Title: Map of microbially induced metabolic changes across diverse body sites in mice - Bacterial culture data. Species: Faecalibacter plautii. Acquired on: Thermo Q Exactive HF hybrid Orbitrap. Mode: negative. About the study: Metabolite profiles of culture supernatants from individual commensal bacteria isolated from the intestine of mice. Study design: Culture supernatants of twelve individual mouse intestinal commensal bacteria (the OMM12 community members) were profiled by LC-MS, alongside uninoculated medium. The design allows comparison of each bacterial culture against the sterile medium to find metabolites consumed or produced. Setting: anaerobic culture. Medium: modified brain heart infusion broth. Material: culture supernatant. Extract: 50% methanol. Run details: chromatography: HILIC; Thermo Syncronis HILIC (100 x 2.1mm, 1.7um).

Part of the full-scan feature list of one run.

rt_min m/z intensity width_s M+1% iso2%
6.69 92.928 1.6e7 12 - -
6.69 94.925 1.1e7 12 - -
6.69 96.922 1.8e6 12 - -
6.69 150.886 1.4e6 10 - -
6.69 110.899 7.4e5 10 - -
6.69 168.857 2.5e5 7 - -
6.69 224.818 1.7e5 9 - -
6.71 132.867 5.3e5 9 - -
6.71 134.865 2.1e5 9 - -
6.72 160.841 1.5e7 8 - -
6.72 162.838 1.4e7 9 2 33
6.72 108.901 1.1e6 10 - -
6.72 158.846 9.3e5 8 - -
6.72 210.841 7.7e5 10 - -
6.72 154.880 5.0e5 10 - -
6.72 166.832 4.7e5 8 - -
6.72 212.838 3.7e5 10 - -
6.72 161.842 3.3e5 8 - -
6.72 215.032 2.1e5 8 7 30
6.73 270.797 8.2e5 11 - -
6.73 384.716 1.4e5 10 - -
6.73 288.767 1.1e5 10 - -
6.74 232.058 2.5e5 5 10 -
6.74 499.202 1.2e5 4 26 -
6.75 164.071 1.5e6 6 8 -
6.76 320.074 2.8e5 14 - -
6.76 229.118 1.3e5 5 10 -
6.77 269.080 5.1e5 6 11 29
6.80 201.124 3.7e5 5 10 -
6.81 257.077 8.8e5 4 11 2
6.81 220.870 2.2e5 15 - -
6.81 276.831 1.9e5 11 - -
6.81 280.825 1.2e5 11 - -
6.82 278.828 2.6e5 11 - -
6.82 286.860 2.2e5 8 - -
6.82 218.873 2.1e5 15 - -
6.82 160.915 1.8e5 16 - -
6.82 162.912 1.1e5 12 - -
6.83 102.956 4.7e6 19 - -
6.83 130.087 2.9e6 12 7 -
6.83 104.953 1.6e6 19 1 -
6.83 288.857 2.3e5 8 - -
6.83 170.870 2.1e5 15 - -
6.83 230.899 2.0e5 10 - -
6.83 126.880 1.6e5 9 - -
6.83 255.959 1.6e5 3 - -
6.86 265.987 1.1e5 8 - -
6.86 188.045 1.1e5 4 - -
6.87 198.074 7.5e5 9 7 -
6.87 233.103 5.1e5 9 11 -
6.87 170.943 3.9e5 11 2 29
6.87 228.902 3.1e5 9 - -
6.87 296.889 2.8e5 8 3 64
6.87 225.060 1.4e5 9 - -
6.87 283.162 1.3e5 3 - -
6.91 238.930 6.1e5 10 3 31
6.91 306.918 4.8e5 9 - -
6.92 374.905 2.1e5 7 5 29
6.92 308.915 1.5e5 8 4 -
6.92 322.891 1.2e5 10 - -
6.93 528.280 4.0e5 9 27 4
6.93 157.011 1.6e5 41 - -
6.93 442.892 1.2e5 7 7 33
6.94 112.985 1.9e7 28 2 1
6.94 276.016 2.0e5 7 5 4
6.94 266.061 1.1e5 5 11 -
6.95 180.972 1.7e6 19 - -
6.95 264.933 3.7e5 19 4 7
6.97 248.959 2.3e6 16 4 1
6.97 316.946 1.3e6 15 5 2
6.97 384.933 5.3e5 13 6 2
6.97 332.920 3.5e5 16 6 7
6.97 452.921 2.7e5 11 9 2
6.97 400.907 2.1e5 13 8 7
6.97 468.894 1.5e5 11 8 7
6.97 520.908 1.3e5 9 9 -
7.00 124.007 5.1e5 6 2 4
7.00 191.994 1.4e5 5 - -
7.00 326.902 1.3e5 28 - -
7.00 112.963 1.1e5 3 - -
7.01 168.066 2.8e5 29 - -
7.01 113.007 1.1e5 6 - -
7.03 271.069 1.5e6 5 14 1
7.03 203.082 9.9e5 4 12 -
7.03 339.056 6.8e5 5 13 1
7.03 407.043 2.4e5 4 14 -
7.03 287.042 1.7e5 4 11 6
7.03 355.030 1.2e5 5 14 7
7.03 475.030 1.2e5 4 15 -
7.03 210.087 1.1e5 7 8 -
7.11 207.088 2.7e5 7 9 -
7.12 148.043 2.0e6 5 5 5
7.12 216.030 1.8e6 6 6 4
7.12 252.145 5.1e5 5 11 -
7.12 284.017 4.6e5 6 6 4
7.12 352.004 2.1e5 5 9 3
7.12 298.150 1.6e5 5 13 -
7.14 398.090 2.6e5 37 12 -
7.14 258.914 1.7e5 30 - -
7.20 157.871 2.3e5 6 - -
7.21 178.880 2.1e5 14 - -
7.21 247.808 1.4e5 14 - -
7.25 215.066 8.8e5 7 8 1
7.25 157.871 2.5e5 10 - -
7.25 283.053 2.2e5 7 8 -
7.25 157.871 1.7e5 15 - -
7.27 190.928 8.3e5 42 2 -
7.27 155.873 5.9e5 15 - -
7.29 499.202 1.7e5 6 22 -
7.30 224.802 1.2e5 15 - -
7.31 146.938 5.4e5 42 2 1
7.31 243.061 5.1e5 6 8 1
7.31 91.003 4.4e5 12 - -
7.33 286.176 2.2e5 6 12 -
7.38 231.134 2.5e5 7 9 -
7.40 235.108 4.7e5 5 13 -
7.40 184.058 4.6e5 6 5 1
7.40 262.001 1.8e5 7 7 7
7.40 279.134 1.2e5 4 10 -
7.41 116.071 9.2e5 6 6 -
7.41 316.040 2.6e5 5 10 -
7.41 57.975 1.6e5 38 - -
7.42 180.066 1.4e6 4 9 -
7.42 248.053 1.2e6 5 12 1
7.42 264.027 1.8e5 4 9 6
7.43 387.113 3.6e5 9 14 2
7.43 331.106 1.5e5 16 - -
7.45 201.123 3.3e5 10 8 -
7.48 162.076 1.9e5 5 5 -
7.50 252.145 4.0e5 5 11 -
7.50 298.150 2.5e5 5 12 -
7.51 132.867 1.5e5 25 - -
7.52 401.128 1.1e5 6 13 -
7.54 330.202 1.2e5 9 15 -
7.55 178.880 1.2e5 12 - -
7.57 330.103 1.5e6 64 11 6
7.57 91.003 4.3e5 14 - -
7.62 180.972 4.5e5 15 - -
7.62 248.959 4.4e5 14 4 2
7.62 316.946 2.1e5 12 5 2
7.66 560.273 3.8e5 5 26 4
7.71 187.108 1.4e6 5 8 1
7.71 255.095 2.5e5 5 9 -
7.75 221.092 5.7e5 4 11 -
7.75 91.003 4.3e5 4 - -
7.75 291.145 1.4e5 5 13 -
7.76 217.118 8.2e5 8 9 -
7.76 244.129 1.3e5 4 9 -
7.76 285.105 1.1e5 8 10 -
7.78 273.155 6.2e5 5 11 1
7.78 319.161 3.1e5 5 14 -
7.80 251.102 1.5e5 5 11 -
7.81 489.233 1.2e5 5 28 2
7.84 187.108 1.0e6 4 9 1
7.84 473.205 6.5e5 5 20 4
7.84 219.080 3.8e5 4 8 4
7.84 344.181 1.9e5 4 13 -
7.84 255.095 1.3e5 4 9 -
7.85 231.134 6.2e5 4 11 1
7.85 91.003 4.3e5 6 - -
7.85 316.186 1.3e5 4 11 -
7.88 224.802 1.1e5 17 - -
7.89 157.871 1.3e5 17 - -
7.91 259.129 6.0e5 3 11 -
7.94 256.093 3.5e5 4 10 -
7.95 293.113 1.3e5 5 13 -
7.97 270.145 5.5e5 4 12 1
7.97 251.102 1.6e5 4 10 -
7.97 258.145 1.6e5 3 10 -
7.97 132.867 1.5e5 14 - -
7.99 173.092 1.5e6 4 7 -
7.99 241.079 2.1e5 3 - -
8.00 332.181 1.4e5 4 14 -
8.02 244.129 1.5e5 3 - -
8.03 186.037 1.1e6 4 5 1
8.03 259.090 3.5e5 4 9 -
8.03 728.342 1.3e5 4 36 9
8.04 387.113 6.2e6 4 15 2
8.04 118.050 4.6e6 4 4 1
8.04 460.165 7.8e5 3 18 2
8.04 88.040 4.0e5 4 3 -
8.04 301.150 3.4e5 3 13 -
8.04 455.100 2.7e5 4 16 -
8.04 205.064 2.5e5 3 - -
8.04 74.024 1.9e5 4 - -
8.04 330.165 1.7e5 4 13 -
8.04 281.113 1.3e5 3 - -
8.04 430.154 1.3e5 3 15 -
8.04 341.107 1.2e5 4 12 -
8.05 259.129 2.4e6 3 13 1
8.05 89.024 1.0e6 179 - -
8.05 650.386 7.6e5 3 33 6
8.05 203.103 7.1e5 3 8 -
8.05 288.155 3.1e5 4 12 -
8.05 426.123 1.4e5 4 15 -
8.05 327.116 1.1e5 3 - -
8.07 217.118 2.5e6 3 9 1
8.07 244.129 2.3e5 4 - -
8.07 285.105 2.1e5 3 8 -
8.09 342.165 2.0e5 4 14 -
